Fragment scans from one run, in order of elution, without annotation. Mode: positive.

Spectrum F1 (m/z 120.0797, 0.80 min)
• 84.959 — 472
• 103.050 — 389
• 120.076 — 999

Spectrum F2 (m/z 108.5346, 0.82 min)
• 79.672 — 46
• 87.007 — 427
• 89.500 — 297
• 97.510 — 625
• 98.510 — 999
• 99.492 — 76
• 99.696 — 152
• 100.639 — 46
• 104.007 — 465

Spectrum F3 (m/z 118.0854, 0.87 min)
• 116.963 — 295
• 117.058 — 415
• 117.967 — 195
• 118.084 — 999

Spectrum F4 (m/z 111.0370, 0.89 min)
• 83.046 — 387
• 87.004 — 999
• 91.032 — 460
• 96.007 — 401
• 97.034 — 642
• 99.018 — 423
• 99.926 — 248
• 100.030 — 489
• 106.014 — 561
• 109.031 — 387

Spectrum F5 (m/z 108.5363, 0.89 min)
• 87.003 — 999
• 90.945 — 405
• 90.960 — 721
• 96.011 — 809
• 99.906 — 367

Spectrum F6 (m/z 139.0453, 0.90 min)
• 98.955 — 835
• 102.971 — 983
• 120.978 — 868
• 123.098 — 98
• 139.047 — 999

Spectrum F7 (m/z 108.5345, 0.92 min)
• 90.943 — 999
• 96.008 — 444

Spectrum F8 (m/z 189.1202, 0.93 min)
• 99.125 — 477
• 118.026 — 495
• 121.965 — 687
• 123.924 — 367
• 132.103 — 999
• 148.079 — 568
• 148.973 — 422
• 162.011 — 760
• 168.038 — 422
• 170.952 — 669
• 171.095 — 403
• 172.100 — 477
• 172.977 — 596
• 173.082 — 284
• 177.981 — 385

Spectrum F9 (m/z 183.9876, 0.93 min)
• 95.099 — 209
• 97.962 — 188
• 97.990 — 168
• 101.056 — 229
• 113.963 — 252
• 123.041 — 219
• 125.040 — 215
• 130.965 — 192
• 141.959 — 313
• 142.961 — 175
• 148.980 — 178
• 155.071 — 360
• 159.969 — 999
• 160.006 — 215
• 167.070 — 212
• 177.976 — 192
• 178.985 — 229
• 179.978 — 172

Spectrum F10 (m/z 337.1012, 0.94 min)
• 97.062 — 922
• 132.031 — 512
• 157.055 — 909
• 215.033 — 358
• 225.113 — 282
• 265.985 — 999
• 279.131 — 679
• 293.044 — 768
• 294.963 — 717

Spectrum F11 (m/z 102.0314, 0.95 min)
• 79.014 — 268
• 84.959 — 999
• 88.028 — 837
• 91.011 — 505
• 91.026 — 612
• 97.046 — 612
• 99.062 — 645

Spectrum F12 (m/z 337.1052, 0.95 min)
• 199.019 — 202
• 224.847 — 272
• 236.966 — 258
• 245.874 — 150
• 309.085 — 220
• 319.126 — 169
• 319.862 — 220
• 320.143 — 197
• 337.108 — 999

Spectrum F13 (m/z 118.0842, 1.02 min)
• 91.051 — 189
• 118.085 — 999

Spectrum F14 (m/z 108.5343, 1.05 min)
• 78.000 — 720
• 81.528 — 567
• 89.502 — 261
• 97.513 — 288
• 98.515 — 999

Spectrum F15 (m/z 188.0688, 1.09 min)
• 109.876 — 341
• 117.959 — 233
• 118.068 — 541
• 142.990 — 375
• 144.071 — 200
• 145.048 — 50
• 145.077 — 474
• 146.061 — 999
• 147.066 — 458
• 165.977 — 333
• 170.059 — 333
• 170.957 — 366
• 171.097 — 275
• 173.116 — 300

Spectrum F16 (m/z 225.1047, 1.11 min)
• 113.064 — 422
• 124.168 — 244
• 137.020 — 511
• 141.962 — 355
• 159.970 — 999
• 167.073 — 237
• 207.135 — 303
• 210.049 — 244

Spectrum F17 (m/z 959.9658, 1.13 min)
• 157.082 — 423
• 176.974 — 466
• 263.936 — 257
• 284.900 — 123
• 446.203 — 270
• 446.232 — 165
• 570.966 — 306
• 695.003 — 319
• 707.993 — 196
• 761.942 — 227
• 818.787 — 98
• 828.984 — 264
• 858.932 — 215
• 871.064 — 123
• 898.936 — 135
• 913.093 — 153
• 943.992 — 159
• 959.953 — 999

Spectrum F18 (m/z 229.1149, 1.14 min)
• 105.029 — 980
• 118.084 — 435
• 137.095 — 296
• 143.978 — 527
• 147.999 — 55
• 154.097 — 611
• 155.105 — 407
• 163.973 — 462
• 183.112 — 712
• 184.127 — 398
• 193.109 — 407
• 195.134 — 379
• 229.117 — 999

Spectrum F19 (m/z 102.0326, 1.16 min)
• 79.017 — 999
• 88.019 — 852
• 89.019 — 514
• 97.025 — 470

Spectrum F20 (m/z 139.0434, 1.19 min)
• 84.959 — 999
• 102.974 — 604
• 111.098 — 662
• 115.964 — 848
• 116.969 — 697
• 120.977 — 488
• 121.967 — 743

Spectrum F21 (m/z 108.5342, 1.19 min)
• 87.005 — 702
• 97.509 — 507
• 98.510 — 999
• 103.628 — 94

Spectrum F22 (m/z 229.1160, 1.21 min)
• 118.084 — 480
• 140.896 — 566
• 159.966 — 322
• 182.978 — 244
• 183.115 — 338
• 193.093 — 291
• 193.920 — 362
• 202.025 — 189
• 208.048 — 614
• 211.100 — 409
• 211.119 — 480
• 218.050 — 464
• 229.115 — 999

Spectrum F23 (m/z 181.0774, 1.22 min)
• 95.968 — 257
• 96.933 — 632
• 97.966 — 806
• 111.963 — 394
• 112.942 — 394
• 112.965 — 449
• 113.962 — 550
• 138.058 — 559
• 139.958 — 385
• 141.956 — 605
• 145.001 — 486
• 145.049 — 605
• 148.975 — 348
• 157.974 — 522
• 159.961 — 477
• 163.945 — 412
• 176.985 — 394
• 177.983 — 999

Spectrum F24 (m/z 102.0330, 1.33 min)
• 79.015 — 870
• 88.021 — 973
• 97.027 — 999
• 98.030 — 629

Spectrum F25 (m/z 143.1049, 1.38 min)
• 83.084 — 532
• 114.975 — 328
• 115.970 — 314
• 123.947 — 328
• 125.098 — 561
• 125.987 — 328
• 143.105 — 999

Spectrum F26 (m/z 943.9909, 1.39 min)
• 376.865 — 193
• 446.754 — 172
• 464.679 — 186
• 481.982 — 137
• 493.904 — 133
• 705.045 — 130
• 710.969 — 130
• 722.144 — 242
• 731.437 — 224
• 747.938 — 200
• 764.733 — 151
• 771.940 — 123
• 774.832 — 126
• 782.726 — 130
• 801.609 — 172
• 826.794 — 144
• 845.210 — 175
• 943.998 — 999

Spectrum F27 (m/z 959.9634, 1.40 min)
• 184.095 — 355
• 249.054 — 335
• 323.252 — 191
• 402.882 — 237
• 457.414 — 184
• 500.740 — 309
• 570.767 — 210
• 618.072 — 256
• 659.921 — 256
• 661.935 — 250
• 763.738 — 184
• 834.983 — 164
• 888.359 — 217
• 895.453 — 329
• 901.376 — 184
• 940.984 — 118
• 955.996 — 177
• 959.973 — 999

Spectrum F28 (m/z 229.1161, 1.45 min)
• 105.032 — 679
• 106.051 — 192
• 118.083 — 512
• 127.076 — 666
• 149.060 — 999
• 159.963 — 551
• 175.083 — 909
• 175.186 — 192
• 183.112 — 500
• 211.087 — 870
• 213.111 — 704

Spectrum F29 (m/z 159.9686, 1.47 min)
• 97.971 — 261
• 101.058 — 266
• 106.940 — 338
• 114.966 — 271
• 123.087 — 215
• 127.078 — 256
• 131.967 — 138
• 132.079 — 200
• 143.026 — 225
• 159.966 — 999

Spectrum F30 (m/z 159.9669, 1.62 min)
• 97.062 — 295
• 97.970 — 532
• 101.000 — 210
• 102.094 — 269
• 112.956 — 215
• 113.963 — 687
• 122.081 — 59
• 130.959 — 349
• 137.985 — 365
• 141.094 — 365
• 141.961 — 306
• 143.990 — 124
• 159.969 — 999

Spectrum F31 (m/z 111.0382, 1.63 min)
• 74.975 — 445
• 79.016 — 588
• 87.002 — 890
• 88.021 — 890
• 91.025 — 705
• 96.009 — 999
• 97.025 — 579
• 99.014 — 395
• 101.869 — 546
• 105.017 — 604

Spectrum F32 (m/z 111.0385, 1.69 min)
• 82.047 — 223
• 87.001 — 463
• 88.019 — 421
• 90.003 — 150
• 92.948 — 169
• 96.005 — 439
• 99.011 — 999

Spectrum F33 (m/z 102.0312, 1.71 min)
• 78.944 — 447
• 79.016 — 570
• 88.021 — 999
• 97.030 — 657

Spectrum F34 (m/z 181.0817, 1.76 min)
• 96.854 — 532
• 97.119 — 164
• 97.971 — 401
• 100.992 — 410
• 113.943 — 319
• 113.962 — 401
• 116.953 — 205
• 139.073 — 426
• 139.975 — 377
• 140.953 — 426
• 141.958 — 999
• 157.965 — 360
• 159.966 — 893
• 162.018 — 573
• 169.968 — 328
• 177.977 — 819
• 178.961 — 336
• 181.084 — 385

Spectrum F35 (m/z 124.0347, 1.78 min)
• 79.015 — 300
• 84.013 — 999
• 84.025 — 325
• 88.017 — 849
• 88.928 — 500
• 91.028 — 962
• 95.043 — 562
• 100.029 — 962
• 104.026 — 762
• 107.073 — 500
• 110.099 — 175

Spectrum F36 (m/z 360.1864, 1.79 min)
• 105.032 — 271
• 163.072 — 999
• 200.063 — 266
• 234.071 — 30
• 260.114 — 151
• 262.099 — 30
• 282.075 — 70
• 311.109 — 181
• 331.214 — 176

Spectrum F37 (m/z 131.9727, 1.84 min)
• 89.010 — 319
• 91.028 — 288
• 99.018 — 309
• 109.027 — 272
• 113.961 — 999
• 114.101 — 350
• 114.962 — 356
• 120.019 — 330
• 120.104 — 42
• 131.973 — 549

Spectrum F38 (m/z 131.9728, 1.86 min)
• 88.026 — 470
• 90.033 — 324
• 100.069 — 79
• 111.013 — 165
• 111.036 — 417
• 112.016 — 331
• 112.041 — 410
• 113.963 — 999
• 114.047 — 46
• 114.100 — 377
• 114.117 — 430
• 120.019 — 417
• 131.972 — 364

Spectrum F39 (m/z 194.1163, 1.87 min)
• 89.058 — 602
• 133.081 — 277
• 133.107 — 999
• 135.989 — 180
• 148.977 — 470
• 151.079 — 590
• 152.961 — 180
• 156.018 — 541
• 159.089 — 638
• 159.129 — 385
• 170.041 — 855
• 176.977 — 602
• 194.113 — 470

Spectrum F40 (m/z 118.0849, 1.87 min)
• 91.053 — 197
• 98.955 — 167
• 118.085 — 999

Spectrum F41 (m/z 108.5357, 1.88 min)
• 77.997 — 390
• 90.943 — 999
• 96.007 — 519
• 101.024 — 150

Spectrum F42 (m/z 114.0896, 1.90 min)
• 97.028 — 302
• 114.088 — 999

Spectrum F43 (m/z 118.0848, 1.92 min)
• 100.022 — 208
• 102.096 — 113
• 118.085 — 999

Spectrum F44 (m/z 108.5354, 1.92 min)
• 90.945 — 919
• 96.010 — 999
• 98.965 — 226
• 99.032 — 242

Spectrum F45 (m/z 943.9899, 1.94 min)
• 225.116 — 463
• 315.024 — 253
• 367.016 — 420
• 504.698 — 297
• 534.811 — 275
• 605.852 — 261
• 661.981 — 304
• 673.121 — 246
• 710.901 — 319
• 746.987 — 405
• 769.937 — 427
• 777.230 — 333
• 795.750 — 261
• 877.049 — 384
• 877.661 — 268
• 899.128 — 405
• 902.063 — 369
• 944.000 — 999

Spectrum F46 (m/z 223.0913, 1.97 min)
• 97.967 — 999
• 99.046 — 490
• 141.958 — 536
• 159.963 — 300
• 181.995 — 300
• 195.118 — 481
• 200.973 — 518
• 212.978 — 54
• 223.093 — 836

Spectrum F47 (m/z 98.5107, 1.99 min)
• 79.020 — 999
• 87.004 — 941

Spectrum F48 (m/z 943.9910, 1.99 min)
• 227.083 — 533
• 283.102 — 932
• 443.914 — 599
• 452.974 — 766
• 505.029 — 566
• 590.039 — 599
• 592.994 — 999
• 661.271 — 200
• 716.510 — 732
• 761.099 — 633
• 804.856 — 449
• 805.036 — 233
• 829.163 — 932
• 841.372 — 799
• 859.424 — 749
• 898.920 — 433
• 902.972 — 433
• 930.969 — 666

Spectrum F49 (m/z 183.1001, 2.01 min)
• 93.070 — 326
• 97.965 — 508
• 100.076 — 475
• 107.083 — 370
• 113.958 — 326
• 127.074 — 331
• 130.969 — 320
• 131.973 — 342
• 133.029 — 342
• 137.056 — 552
• 145.946 — 370
• 151.072 — 370
• 159.964 — 999
• 165.088 — 337
• 167.006 — 287
• 167.107 — 331
• 177.980 — 281
• 183.098 — 646

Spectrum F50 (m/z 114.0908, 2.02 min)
• 114.092 — 999

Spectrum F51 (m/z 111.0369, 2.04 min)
• 77.997 — 188
• 87.004 — 354
• 88.026 — 354
• 90.951 — 328
• 96.007 — 682
• 96.025 — 424
• 98.951 — 75
• 99.010 — 999
• 100.087 — 81
• 109.005 — 150

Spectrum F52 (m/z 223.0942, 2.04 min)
• 95.051 — 360
• 97.969 — 987
• 100.083 — 824
• 130.973 — 732
• 133.040 — 929
• 141.955 — 581
• 145.101 — 557
• 159.968 — 488
• 170.064 — 999
• 175.226 — 151
• 182.953 — 465
• 187.096 — 604
• 204.136 — 627

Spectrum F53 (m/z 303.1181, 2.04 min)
• 137.059 — 999
• 138.060 — 482
• 149.060 — 517
• 152.085 — 394
• 188.095 — 447
• 210.060 — 421
• 218.984 — 315
• 231.097 — 386
• 255.978 — 298
• 257.055 — 359
• 260.188 — 552
• 261.067 — 368
• 261.256 — 464
• 273.215 — 245
• 275.048 — 386
• 277.060 — 272
• 288.073 — 386

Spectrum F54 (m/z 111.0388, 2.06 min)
• 79.017 — 341
• 82.022 — 426
• 87.005 — 449
• 88.021 — 542
• 92.945 — 519
• 96.007 — 550
• 96.995 — 387
• 97.027 — 418
• 99.013 — 999
• 99.984 — 333
• 100.028 — 480
• 105.017 — 542
• 108.017 — 565
• 111.042 — 410

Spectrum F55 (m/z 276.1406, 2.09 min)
• 85.099 — 288
• 107.065 — 249
• 111.078 — 343
• 116.031 — 278
• 153.047 — 229
• 159.092 — 253
• 162.037 — 999
• 163.043 — 253
• 180.141 — 219
• 182.905 — 278
• 184.077 — 239
• 188.075 — 278
• 202.082 — 224
• 226.754 — 333
• 240.058 — 263
• 242.039 — 398
• 257.149 — 288
• 259.159 — 249

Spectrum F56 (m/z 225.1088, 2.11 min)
• 119.084 — 462
• 141.953 — 201
• 155.968 — 403
• 156.973 — 420
• 159.972 — 462
• 179.099 — 361
• 207.098 — 999
• 208.103 — 269
• 212.195 — 50
• 215.016 — 269
• 225.108 — 453

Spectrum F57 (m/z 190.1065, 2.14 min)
• 87.037 — 232
• 128.021 — 447
• 139.036 — 267
• 144.100 — 819
• 145.101 — 331
• 162.011 — 273
• 167.945 — 203
• 172.098 — 308
• 172.116 — 320
• 173.030 — 285
• 190.104 — 999

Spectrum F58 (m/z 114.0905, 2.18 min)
• 99.054 — 465
• 114.091 — 999

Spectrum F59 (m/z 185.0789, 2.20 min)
• 85.062 — 156
• 97.996 — 300
• 120.091 — 406
• 125.060 — 275
• 134.033 — 437
• 139.069 — 237
• 142.157 — 331
• 143.988 — 219
• 153.055 — 812
• 154.059 — 306
• 155.028 — 325
• 155.073 — 437
• 160.980 — 256
• 169.088 — 343
• 175.033 — 468
• 178.974 — 262
• 180.021 — 287
• 185.079 — 999

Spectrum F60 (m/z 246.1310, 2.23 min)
• 76.036 — 296
• 86.021 — 241
• 95.049 — 246
• 95.084 — 306
• 104.032 — 276
• 115.036 — 331
• 123.078 — 256
• 132.028 — 999
• 151.067 — 246
• 167.065 — 246
• 193.123 — 346
• 199.184 — 221
• 200.128 — 301
• 211.134 — 286
• 223.083 — 417
• 225.059 — 206
• 229.100 — 221
• 246.131 — 371

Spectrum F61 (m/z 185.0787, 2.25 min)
• 97.991 — 407
• 110.037 — 279
• 116.961 — 296
• 123.081 — 256
• 124.040 — 320
• 125.061 — 325
• 126.130 — 308
• 145.953 — 296
• 153.055 — 999
• 154.059 — 325
• 155.064 — 476
• 160.968 — 401
• 162.012 — 325
• 167.060 — 314
• 167.112 — 290
• 169.982 — 261
• 179.981 — 267
• 185.080 — 929

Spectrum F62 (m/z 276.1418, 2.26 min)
• 85.099 — 500
• 103.053 — 352
• 116.032 — 999
• 123.046 — 475
• 145.835 — 491
• 162.040 — 508
• 173.156 — 360
• 184.074 — 442
• 199.061 — 450
• 205.100 — 336
• 223.131 — 565
• 225.152 — 549
• 230.146 — 450
• 236.028 — 426
• 246.039 — 581
• 252.991 — 426
• 268.071 — 540
• 276.146 — 647

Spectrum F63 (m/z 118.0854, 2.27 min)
• 117.054 — 237
• 117.136 — 96
• 117.972 — 232
• 118.085 — 999

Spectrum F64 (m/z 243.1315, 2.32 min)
• 107.085 — 629
• 126.988 — 379
• 130.044 — 453
• 137.092 — 537
• 143.083 — 287
• 181.044 — 148
• 196.949 — 314
• 197.127 — 999
• 198.128 — 555
• 198.156 — 546
• 207.006 — 55
• 207.169 — 333
• 225.155 — 462
• 226.131 — 453
• 227.143 — 416

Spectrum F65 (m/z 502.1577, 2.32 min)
• 140.072 — 391
• 206.057 — 310
• 232.128 — 245
• 262.099 — 281
• 263.075 — 245
• 318.044 — 351
• 323.256 — 362
• 353.953 — 240
• 365.099 — 356
• 369.098 — 286
• 381.157 — 374
• 412.123 — 415
• 437.080 — 240
• 469.133 — 339
• 482.174 — 281
• 486.124 — 251
• 499.980 — 345
• 502.154 — 999

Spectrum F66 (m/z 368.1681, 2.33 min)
• 110.072 — 317
• 133.102 — 306
• 137.083 — 360
• 167.070 — 999
• 169.078 — 268
• 179.083 — 279
• 210.060 — 339
• 226.191 — 279
• 234.071 — 333
• 237.024 — 289
• 249.079 — 404
• 257.071 — 306
• 303.121 — 355
• 315.119 — 268
• 326.883 — 306
• 328.041 — 344
• 332.220 — 268
• 333.127 — 279

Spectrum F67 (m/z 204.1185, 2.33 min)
• 95.082 — 560
• 121.102 — 310
• 123.081 — 964
• 141.087 — 456
• 151.072 — 844
• 158.008 — 396
• 162.014 — 379
• 169.079 — 999
• 187.095 — 990
• 188.106 — 525
• 194.979 — 276
• 198.243 — 388

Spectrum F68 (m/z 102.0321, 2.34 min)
• 79.021 — 999
• 84.957 — 652
• 88.023 — 569
• 97.030 — 971
• 100.026 — 375

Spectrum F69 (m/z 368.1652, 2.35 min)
• 106.042 — 624
• 121.991 — 526
• 137.062 — 999
• 138.053 — 553
• 167.066 — 589
• 186.118 — 651
• 197.071 — 455
• 215.083 — 464
• 228.138 — 624
• 233.156 — 500
• 234.116 — 553
• 255.111 — 518
• 261.141 — 473
• 271.090 — 482
• 333.121 — 571
• 334.136 — 464
• 352.142 — 553
• 366.131 — 473

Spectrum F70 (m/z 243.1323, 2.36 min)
• 83.042 — 292
• 86.098 — 627
• 97.061 — 305
• 132.096 — 676
• 133.104 — 378
• 170.137 — 323
• 179.104 — 280
• 181.073 — 341
• 188.090 — 353
• 189.127 — 311
• 195.045 — 439
• 197.128 — 999
• 207.140 — 311
• 209.115 — 481
• 225.113 — 329
• 226.176 — 286
• 228.000 — 329
• 243.131 — 737

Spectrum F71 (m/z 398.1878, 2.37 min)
• 133.031 — 251
• 167.070 — 999
• 213.076 — 235
• 221.146 — 293
• 245.107 — 288
• 271.175 — 220
• 272.177 — 350
• 318.122 — 356
• 329.172 — 392
• 331.221 — 324
• 332.079 — 366
• 333.126 — 209
• 345.131 — 534
• 352.178 — 288
• 353.191 — 272
• 357.034 — 335
• 370.015 — 214
• 398.194 — 523

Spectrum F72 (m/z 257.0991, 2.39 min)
• 97.021 — 553
• 105.032 — 634
• 132.104 — 837
• 139.062 — 729
• 147.079 — 459
• 155.103 — 391
• 174.075 — 864
• 188.027 — 715
• 193.135 — 850
• 194.086 — 999
• 210.115 — 270
• 211.935 — 418
• 223.134 — 202
• 239.135 — 500
• 253.090 — 391

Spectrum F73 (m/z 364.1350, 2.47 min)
• 105.070 — 641
• 123.059 — 969
• 139.052 — 999
• 144.831 — 671
• 151.101 — 656
• 207.152 — 671
• 212.062 — 597
• 225.967 — 701
• 293.133 — 686
• 318.012 — 716
• 322.167 — 745
• 323.166 — 626
• 327.174 — 597
• 330.133 — 701
• 330.838 — 507
• 343.183 — 567
• 347.320 — 790
• 357.185 — 865

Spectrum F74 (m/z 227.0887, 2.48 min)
• 95.929 — 519
• 109.060 — 302
• 123.087 — 589
• 125.089 — 534
• 140.041 — 395
• 146.927 — 325
• 155.070 — 875
• 156.067 — 356
• 166.065 — 441
• 173.076 — 457
• 181.046 — 434
• 181.076 — 325
• 182.113 — 302
• 190.991 — 380
• 194.053 — 395
• 209.082 — 310
• 209.137 — 472
• 227.087 — 999

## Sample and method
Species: Homo sapiens
MS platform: maXis
Study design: Skin swabs from healthy volunteers were collected weekly over 9 weeks while beauty product use was stopped, then a set of common products was applied, then normal routines resumed. The study asks how personal care products change skin chemistry and how long their ingredients persist.
Method: C18 positive ESI, maXis Q-TOF
Time: week 9
Material: skin swab, Foot
Clinical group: healthy
Treatment: personal products resumed
Title: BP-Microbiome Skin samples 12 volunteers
